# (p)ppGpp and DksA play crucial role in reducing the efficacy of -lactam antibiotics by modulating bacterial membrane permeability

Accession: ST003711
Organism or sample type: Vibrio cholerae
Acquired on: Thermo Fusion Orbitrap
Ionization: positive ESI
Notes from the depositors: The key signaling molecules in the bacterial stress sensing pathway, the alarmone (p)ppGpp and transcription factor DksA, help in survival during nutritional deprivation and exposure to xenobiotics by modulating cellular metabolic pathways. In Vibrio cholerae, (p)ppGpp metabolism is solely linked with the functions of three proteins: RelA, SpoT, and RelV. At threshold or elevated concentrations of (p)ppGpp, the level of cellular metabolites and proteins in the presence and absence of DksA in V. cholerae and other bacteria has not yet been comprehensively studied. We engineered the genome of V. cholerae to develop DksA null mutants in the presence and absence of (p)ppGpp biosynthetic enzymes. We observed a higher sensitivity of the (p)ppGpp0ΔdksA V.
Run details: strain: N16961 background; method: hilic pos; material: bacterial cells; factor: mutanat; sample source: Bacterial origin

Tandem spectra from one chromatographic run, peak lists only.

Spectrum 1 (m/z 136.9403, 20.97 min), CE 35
51.7036 [71]
59.5935 [67]
71.9162 [84]
81.0702 [100]
89.5674 [77]
109.7729 [69]
118.1860 [70]

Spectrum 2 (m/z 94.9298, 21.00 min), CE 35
51.2166 [51]
51.8290 [61]
53.8691 [51]
53.9976 [100]
69.5563 [56]
75.2860 [54]

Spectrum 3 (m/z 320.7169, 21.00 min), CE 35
52.1472 [7]
61.4623 [7]
68.0721 [7]
69.7760 [8]
93.1663 [7]
112.8963 [100]
114.8934 [29]
147.4826 [8]
190.5556 [8]
200.3783 [7]
306.4669 [9]

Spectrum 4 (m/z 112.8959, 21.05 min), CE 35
55.2649 [36]
57.0310 [41]
67.8565 [37]
112.8961 [100]

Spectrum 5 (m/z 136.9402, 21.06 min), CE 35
53.0346 [56]
81.0702 [100]
81.9969 [68]
111.0253 [69]
130.1721 [61]

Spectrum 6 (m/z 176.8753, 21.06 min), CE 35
55.9648 [23]
56.4553 [23]
57.3512 [31]
58.5051 [26]
59.1750 [28]
62.4302 [23]
66.6015 [22]
99.0850 [23]
176.8758 [100]

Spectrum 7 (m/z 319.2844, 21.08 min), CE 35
59.0495 [23]
94.9303 [22]
112.8963 [100]
122.9570 [11]
216.8578 [17]

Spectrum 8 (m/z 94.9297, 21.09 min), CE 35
53.9977 [100]
77.9721 [44]

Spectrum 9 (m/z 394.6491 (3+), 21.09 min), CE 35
98.5697 [8]
112.8963 [100]
114.5109 [7]
114.8936 [26]
165.9031 [7]
167.4146 [7]
192.8502 [8]
279.8102 [7]
323.3037 [9]
342.7720 [7]
377.2650 [33]
402.7617 [8]
525.1420 [9]
825.2359 [8]

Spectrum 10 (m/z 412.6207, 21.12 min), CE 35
50.9364 [15]
68.0664 [11]
69.8999 [11]
81.8932 [10]
100.8796 [13]
112.8962 [100]
114.8936 [61]
156.0048 [12]
176.8761 [25]
280.0946 [10]

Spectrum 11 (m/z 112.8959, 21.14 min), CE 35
52.9104 [35]
86.8871 [35]
112.8962 [100]

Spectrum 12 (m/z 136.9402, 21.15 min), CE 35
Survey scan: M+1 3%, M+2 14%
52.9875 [35]
53.9439 [36]
54.0245 [34]
66.9797 [37]
81.0702 [100]

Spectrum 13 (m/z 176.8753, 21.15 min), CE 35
82.8873 [30]
99.0311 [33]
146.1299 [35]
163.9393 [33]
176.8761 [100]

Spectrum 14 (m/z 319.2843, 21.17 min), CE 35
60.9728 [12]
65.0172 [13]
75.1105 [13]
94.0063 [13]
94.9299 [34]
112.8963 [100]
123.1350 [11]
130.9035 [13]

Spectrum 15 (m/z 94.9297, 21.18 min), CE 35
52.9567 [46]
53.9978 [100]
62.1399 [49]
66.8496 [47]
76.3551 [42]
78.8467 [46]
86.5827 [45]

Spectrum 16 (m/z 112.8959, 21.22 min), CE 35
64.9759 [33]
99.9916 [34]
112.8961 [100]

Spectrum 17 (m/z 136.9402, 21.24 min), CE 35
56.1725 [88]
56.4278 [71]
66.6590 [73]
77.5910 [74]
79.3370 [73]
81.0703 [100]
121.7513 [71]
133.8845 [80]

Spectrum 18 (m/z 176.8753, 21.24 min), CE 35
60.9342 [40]
73.9669 [40]
110.1198 [39]
119.9603 [39]
149.9690 [52]
149.9953 [64]
174.2140 [36]
176.8759 [100]

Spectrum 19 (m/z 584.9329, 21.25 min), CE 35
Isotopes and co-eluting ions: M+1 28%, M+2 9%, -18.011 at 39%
98.9949 [23]
112.8963 [100]
132.0568 [22]
176.8759 [26]
301.7937 [21]
308.1910 [21]
425.0781 [25]

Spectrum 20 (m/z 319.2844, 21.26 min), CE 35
57.2398 [10]
59.0495 [15]
94.9300 [17]
112.8963 [100]
222.6725 [11]
230.3945 [11]

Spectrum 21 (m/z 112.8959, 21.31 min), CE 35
66.3473 [34]
77.9699 [36]
91.7469 [37]
112.8960 [100]

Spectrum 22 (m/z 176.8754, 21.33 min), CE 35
149.9793 [46]
149.9927 [51]
149.9990 [60]
176.8758 [100]

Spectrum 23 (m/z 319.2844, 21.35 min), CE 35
54.0814 [10]
93.9345 [11]
94.9300 [16]
112.8962 [100]
139.1048 [10]
145.1929 [9]
177.2016 [10]
193.9618 [11]
226.9566 [10]
299.0912 [10]

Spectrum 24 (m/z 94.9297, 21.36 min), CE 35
53.9978 [100]

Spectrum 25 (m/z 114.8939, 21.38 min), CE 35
55.0545 [53]
67.0547 [25]
69.0702 [92]
79.0545 [100]
96.0812 [69]
114.8932 [26]

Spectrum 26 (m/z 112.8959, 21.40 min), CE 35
52.0834 [41]
64.0171 [46]
112.8963 [100]

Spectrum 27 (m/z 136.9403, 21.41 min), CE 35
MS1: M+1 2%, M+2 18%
52.0354 [48]
61.9100 [42]
81.0702 [100]
108.9521 [49]

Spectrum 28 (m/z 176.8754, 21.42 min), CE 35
61.9574 [75]
99.0162 [80]
122.8745 [71]
136.0227 [74]
149.9936 [80]
149.9999 [88]
176.8762 [100]

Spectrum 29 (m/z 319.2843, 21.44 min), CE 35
53.0376 [10]
59.0495 [20]
68.0931 [10]
94.9300 [16]
112.8963 [100]
128.1655 [11]
278.3203 [13]
304.8958 [13]

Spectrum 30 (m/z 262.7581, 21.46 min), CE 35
59.0494 [20]
112.8963 [100]
114.8936 [61]
119.9700 [8]
167.9333 [7]
242.7765 [7]

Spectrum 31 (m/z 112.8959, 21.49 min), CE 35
68.0470 [29]
71.0272 [35]
83.0688 [26]
86.0748 [27]
112.8961 [100]

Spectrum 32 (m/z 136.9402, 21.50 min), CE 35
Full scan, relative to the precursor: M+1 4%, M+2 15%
52.7675 [95]
66.1098 [73]
72.1077 [70]
79.5266 [69]
81.0704 [100]

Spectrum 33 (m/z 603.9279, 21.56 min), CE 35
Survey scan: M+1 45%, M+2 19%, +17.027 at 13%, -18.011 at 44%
61.8504 [88]
65.5206 [80]
89.1355 [93]
102.3576 [78]
124.2328 [83]
134.3270 [79]
144.5754 [90]
145.4206 [83]
176.9999 [85]
216.7261 [100]
237.5458 [79]
244.1142 [83]

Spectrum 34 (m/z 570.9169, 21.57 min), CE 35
94.1093 [30]
112.8961 [100]
114.8933 [64]
238.2640 [37]
331.9289 [31]
447.1450 [36]
519.0751 [34]
555.8657 [30]

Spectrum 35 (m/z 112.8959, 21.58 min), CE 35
50.6699 [37]
51.2849 [38]
54.5478 [43]
57.5966 [36]
73.2577 [37]
93.5751 [35]
103.5420 [39]
107.9834 [34]
112.8961 [100]

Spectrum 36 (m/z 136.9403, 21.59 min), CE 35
54.4480 [73]
57.1845 [72]
58.3758 [64]
62.6221 [77]
64.1425 [66]
70.4804 [100]
78.0354 [67]
81.0701 [91]
86.5220 [77]
132.2483 [69]

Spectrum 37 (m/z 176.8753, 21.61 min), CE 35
71.8859 [56]
127.0067 [51]
164.0819 [76]
176.8756 [100]

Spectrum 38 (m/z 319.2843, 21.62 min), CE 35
59.0497 [16]
63.9318 [12]
94.9301 [13]
112.8964 [100]
246.1723 [12]
311.1343 [12]

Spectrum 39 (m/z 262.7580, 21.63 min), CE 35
59.0495 [11]
61.0910 [4]
76.9103 [6]
91.9188 [5]
104.9626 [6]
112.8962 [100]
114.8936 [46]
116.9376 [5]
246.9535 [5]

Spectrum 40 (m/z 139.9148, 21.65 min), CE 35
69.0337 [100]
73.9878 [80]
89.0280 [71]
128.8540 [86]

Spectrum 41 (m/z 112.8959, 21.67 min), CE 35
53.9508 [29]
69.8775 [37]
100.8580 [30]
112.8960 [100]

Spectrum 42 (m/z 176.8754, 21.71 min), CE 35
65.7626 [90]
90.6138 [90]
98.5147 [92]
109.7956 [100]
111.4226 [84]
165.9124 [100]
168.1777 [96]
171.2848 [98]
171.9204 [86]
173.7140 [90]

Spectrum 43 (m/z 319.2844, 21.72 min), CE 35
94.9299 [18]
112.8961 [100]
136.0982 [13]
149.9817 [20]
149.9952 [14]
161.0018 [13]
260.1015 [12]
285.8186 [13]

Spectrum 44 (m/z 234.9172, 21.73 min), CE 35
59.0494 [34]
59.8916 [26]
63.9538 [25]
101.0601 [100]
136.9407 [85]
181.0771 [29]
220.0757 [27]

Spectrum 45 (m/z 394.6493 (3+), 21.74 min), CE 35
64.8296 [6]
77.7802 [6]
97.6669 [6]
98.2800 [5]
105.0222 [6]
112.8962 [100]
114.8934 [23]
148.0816 [6]
173.5479 [21]
245.4340 [6]
246.8661 [6]
341.9536 [7]
377.2643 [35]
670.6946 [6]
742.7025 [6]
849.8088 [6]

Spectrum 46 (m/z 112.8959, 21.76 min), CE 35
59.9988 [24]
64.0915 [30]
112.8961 [100]

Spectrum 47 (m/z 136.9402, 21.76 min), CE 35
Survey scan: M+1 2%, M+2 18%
62.3170 [68]
66.1397 [80]
67.6003 [69]
74.7778 [88]
76.8824 [68]
81.0702 [100]
106.8516 [76]
109.3218 [73]
110.3304 [73]
118.6798 [75]

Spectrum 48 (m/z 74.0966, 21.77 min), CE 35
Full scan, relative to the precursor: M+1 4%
67.6577 [6]
74.0969 [100]

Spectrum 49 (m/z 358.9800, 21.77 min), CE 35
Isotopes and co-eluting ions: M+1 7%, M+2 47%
59.9905 [12]
65.0615 [6]
72.0810 [7]
88.0221 [49]
103.9618 [6]
112.8961 [12]
116.0534 [100]
124.8888 [6]
168.1707 [6]
207.9454 [7]
229.9736 [22]
321.9370 [6]
327.0538 [5]
344.9942 [5]
346.2717 [6]
353.9140 [6]
356.3676 [6]
358.9813 [45]

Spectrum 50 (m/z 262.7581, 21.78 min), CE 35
52.9987 [4]
59.0494 [11]
112.8962 [100]
114.8936 [47]
189.9241 [6]
218.0903 [5]

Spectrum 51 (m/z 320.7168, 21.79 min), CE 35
94.9300 [8]
112.8963 [100]
114.8934 [31]
130.0420 [7]
140.9302 [7]
189.8983 [8]
283.1220 [8]
288.9646 [7]

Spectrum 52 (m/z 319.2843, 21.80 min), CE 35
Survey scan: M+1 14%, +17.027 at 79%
59.0494 [24]
62.0303 [11]
91.9199 [11]
112.8962 [100]
127.8645 [11]
138.8772 [11]
213.8111 [13]
274.9438 [11]
303.0667 [10]

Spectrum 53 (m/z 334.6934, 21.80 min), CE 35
62.0226 [5]
73.0498 [6]
112.8963 [100]
300.1321 [5]
300.2639 [6]

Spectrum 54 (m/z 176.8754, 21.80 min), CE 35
64.9340 [46]
76.9861 [63]
93.0994 [56]
149.9728 [60]
149.9922 [60]
150.0060 [60]
153.0324 [53]
169.2125 [50]
176.8766 [100]

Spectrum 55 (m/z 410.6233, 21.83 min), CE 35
90.9895 [7]
112.8963 [100]
113.9291 [7]
114.8935 [29]
123.1439 [7]
141.8374 [8]
170.0115 [6]
176.8763 [8]
258.9888 [7]
262.7592 [15]
335.3768 [7]

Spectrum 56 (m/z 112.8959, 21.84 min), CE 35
50.8978 [35]
112.8961 [100]

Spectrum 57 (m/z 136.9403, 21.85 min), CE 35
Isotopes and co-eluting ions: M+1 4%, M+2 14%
54.6085 [74]
60.2588 [79]
65.5804 [66]
66.4597 [71]
74.5249 [70]
81.0702 [100]
84.8540 [67]
91.7507 [70]
125.2763 [67]
128.7552 [66]
134.4932 [70]

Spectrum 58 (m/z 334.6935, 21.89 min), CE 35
51.7274 [4]
94.3198 [5]
112.8963 [100]
123.5466 [5]
130.3491 [4]
137.4551 [5]
148.7950 [5]
150.2768 [5]
176.3348 [4]
181.4853 [5]
201.9063 [5]
203.9861 [5]

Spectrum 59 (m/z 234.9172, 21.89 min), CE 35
57.0338 [48]
59.0494 [42]
101.0600 [100]
128.9572 [26]
136.9406 [72]
192.9296 [25]
199.1634 [27]

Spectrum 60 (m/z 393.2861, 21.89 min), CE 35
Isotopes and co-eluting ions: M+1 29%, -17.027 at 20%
76.9426 [6]
90.0214 [6]
100.0835 [6]
112.8963 [70]
138.1343 [7]
149.9790 [10]
157.8096 [7]
229.1600 [6]
293.1884 [8]
302.1873 [12]
335.6731 [7]
353.8089 [7]
376.2617 [100]
377.8275 [7]

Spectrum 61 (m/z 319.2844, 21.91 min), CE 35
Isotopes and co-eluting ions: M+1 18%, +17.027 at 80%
55.0008 [15]
57.0702 [14]
94.9299 [15]
101.8543 [15]
112.8963 [100]
117.9533 [13]
179.9565 [14]
239.9626 [15]
249.0604 [13]

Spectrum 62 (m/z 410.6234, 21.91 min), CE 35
53.3602 [6]
53.6738 [7]
75.4375 [6]
76.6965 [7]
84.4436 [7]
86.0303 [7]
99.4666 [7]
108.5597 [7]
112.8962 [100]
113.4219 [6]
114.8934 [23]
234.3575 [7]

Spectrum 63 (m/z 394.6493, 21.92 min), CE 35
88.9072 [7]
93.0766 [6]
107.0730 [7]
112.8963 [100]
114.8934 [31]
158.1392 [8]
275.8755 [8]
347.2782 [7]
377.2645 [16]

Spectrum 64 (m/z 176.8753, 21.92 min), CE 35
114.1391 [49]
132.1047 [51]
176.8757 [100]

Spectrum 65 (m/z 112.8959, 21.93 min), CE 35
65.1995 [41]
72.2017 [45]
82.9599 [33]
84.8556 [35]
112.8961 [100]

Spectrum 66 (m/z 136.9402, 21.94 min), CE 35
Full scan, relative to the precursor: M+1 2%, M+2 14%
53.6868 [72]
54.3633 [72]
59.7160 [81]
67.2493 [90]
81.0701 [100]
118.7411 [81]

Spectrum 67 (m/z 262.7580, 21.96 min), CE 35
59.0495 [14]
89.8904 [5]
109.9520 [5]
112.8963 [100]
114.8937 [44]
130.1473 [5]
150.1157 [5]

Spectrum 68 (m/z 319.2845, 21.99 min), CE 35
53.0764 [10]
59.0495 [19]
85.0742 [9]
112.8962 [100]
218.9604 [11]

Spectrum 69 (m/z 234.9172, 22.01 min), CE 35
57.0338 [32]
67.0536 [27]
101.0601 [100]
113.9969 [29]
136.9405 [74]
138.8927 [25]
199.0020 [28]

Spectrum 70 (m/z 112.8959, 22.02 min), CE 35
50.6687 [27]
54.2055 [31]
56.0496 [29]
57.5027 [28]
59.4919 [34]
79.1541 [31]
83.1389 [36]
83.5707 [28]
102.6784 [30]
112.8961 [100]

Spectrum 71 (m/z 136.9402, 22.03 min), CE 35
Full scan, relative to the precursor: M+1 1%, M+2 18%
53.0090 [84]
57.0367 [81]
68.1158 [89]
91.3194 [100]

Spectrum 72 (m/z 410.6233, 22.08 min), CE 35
55.0813 [6]
112.8963 [100]
114.8936 [26]
134.9586 [6]
173.1689 [7]
235.8598 [6]
262.7589 [16]
291.1809 [5]

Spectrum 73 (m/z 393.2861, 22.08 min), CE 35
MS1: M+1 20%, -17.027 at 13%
56.0705 [7]
94.9301 [8]
112.8963 [54]
134.8346 [7]
201.8217 [7]
291.0113 [8]
302.1876 [11]
325.7375 [8]
376.2609 [100]

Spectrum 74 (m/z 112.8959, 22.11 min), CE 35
53.2787 [34]
63.4334 [45]
67.9101 [46]
104.3863 [37]
112.8962 [100]
